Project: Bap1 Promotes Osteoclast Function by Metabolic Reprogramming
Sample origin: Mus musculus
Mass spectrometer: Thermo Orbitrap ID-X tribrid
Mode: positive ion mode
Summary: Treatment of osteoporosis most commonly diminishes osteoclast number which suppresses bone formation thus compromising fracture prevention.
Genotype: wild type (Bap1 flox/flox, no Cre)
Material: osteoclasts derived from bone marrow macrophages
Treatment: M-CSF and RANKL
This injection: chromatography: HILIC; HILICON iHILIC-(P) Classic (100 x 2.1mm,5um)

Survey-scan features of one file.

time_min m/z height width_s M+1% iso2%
8.65 144.102 9.9e3 15 - -
8.65 115.075 6.2e3 134 - -
8.65 199.181 5.0e3 9 - -
8.68 574.827 1.8e4 43 - -
8.68 107.060 1.1e4 126 - -
8.68 172.116 9.6e3 30 - -
8.68 572.851 4.8e3 17 - -
8.71 173.478 3.0e4 15 - -
8.71 552.845 1.8e4 47 - -
8.71 373.544 1.5e4 19 94 -
8.71 98.984 1.1e4 208 - -
8.71 202.968 8.8e3 68 - -
8.71 149.082 8.7e3 134 - -
8.71 750.790 8.5e3 32 - -
8.71 383.218 7.9e3 59 - -
8.71 353.939 7.8e3 21 - -
8.71 177.096 7.7e3 93 - -
8.71 365.207 6.9e3 44 - -
8.74 139.050 6.7e3 195 - -
8.74 89.115 6.1e3 19 - -
8.74 101.060 5.7e3 28 - -
8.74 147.076 4.6e3 19 - -
8.78 416.873 2.2e4 124 - -
8.78 520.772 9.4e3 15 76 -
8.78 199.987 5.9e3 76 - -
8.78 186.124 4.9e3 21 - -
8.78 100.024 4.8e3 48 - -
8.78 155.118 4.4e3 71 - -
8.81 550.881 3.4e4 122 - -
8.81 257.978 2.4e4 172 - -
8.81 280.994 1.4e4 110 - -
8.81 726.845 1.4e4 30 - -
8.81 438.255 9.5e3 11 - -
8.81 411.918 9.1e3 28 - -
8.81 129.066 7.2e3 113 - -
8.81 99.092 6.9e3 115 - -
8.81 139.075 6.4e3 61 - -
8.81 377.948 6.2e3 17 - -
8.81 154.097 5.9e3 11 - -
8.81 179.107 5.4e3 17 - -
8.81 209.154 4.8e3 72 - -
8.81 142.086 3.6e3 17 - -
8.81 173.082 3.6e3 9 - -
8.84 146.980 1.7e5 23 - -
8.84 123.055 1.4e5 47 - -
8.84 206.152 9.0e4 11 25 -
8.84 144.048 4.1e4 15 - -
8.84 279.198 3.5e4 21 31 -
8.84 476.278 1.6e4 26 - -
8.84 428.902 1.4e4 15 93 -
8.84 487.360 7.2e3 17 - -
8.84 127.050 6.5e3 53 - -
8.84 212.128 6.0e3 38 - -
8.84 141.051 5.4e3 76 - -
8.84 150.103 5.3e3 11 - -
8.84 392.915 4.7e3 67 - -
8.84 146.118 4.6e3 19 - -
8.84 99.044 3.8e3 15 - -
8.84 139.123 3.3e3 21 - -
8.87 122.071 8.1e4 19 - -
8.87 394.891 1.8e4 59 - -
8.87 294.682 1.1e4 19 - -
8.87 168.066 9.1e3 32 - -
8.87 163.098 9.1e3 25 - -
8.87 129.077 8.0e3 15 - -
8.87 338.342 7.9e3 19 - -
8.87 828.088 6.8e3 13 - -
8.87 212.188 6.3e3 28 - -
8.87 113.107 5.5e3 182 - -
8.87 299.004 5.4e3 78 - -
8.87 219.994 5.2e3 23 - -
8.87 80.050 5.1e3 23 - -
8.87 130.050 5.0e3 38 - -
8.87 203.183 4.9e3 19 - -
8.87 460.880 4.8e3 27 - -
8.87 297.243 3.6e3 23 - -
8.87 193.134 3.2e3 17 - -
8.87 169.076 3.1e3 34 - -
8.90 88.112 6.9e4 10 - -
8.90 116.107 3.3e4 19 - -
8.90 104.071 3.3e4 180 - -
8.90 727.384 2.9e4 13 - -
8.90 727.785 1.7e4 13 - -
8.90 727.183 1.6e4 15 74 -
8.90 909.228 1.5e4 13 - -
8.90 908.978 1.3e4 23 78 -
8.90 271.687 9.9e3 19 - -
8.90 606.321 9.4e3 8 88 -
8.90 139.087 7.6e3 190 - -
8.90 150.055 7.0e3 51 - -
8.90 222.656 4.6e3 15 - -
8.90 275.988 4.5e3 113 - -
8.90 458.267 3.7e3 15 - -
8.93 134.118 1.7e4 19 - -
8.93 606.488 9.4e3 15 - -
8.93 100.039 8.0e3 122 - -
8.93 187.108 5.3e3 13 - -
8.93 153.102 4.1e3 19 - -
8.97 598.068 1.3e5 10 14 -
8.97 405.009 5.2e4 10 - -
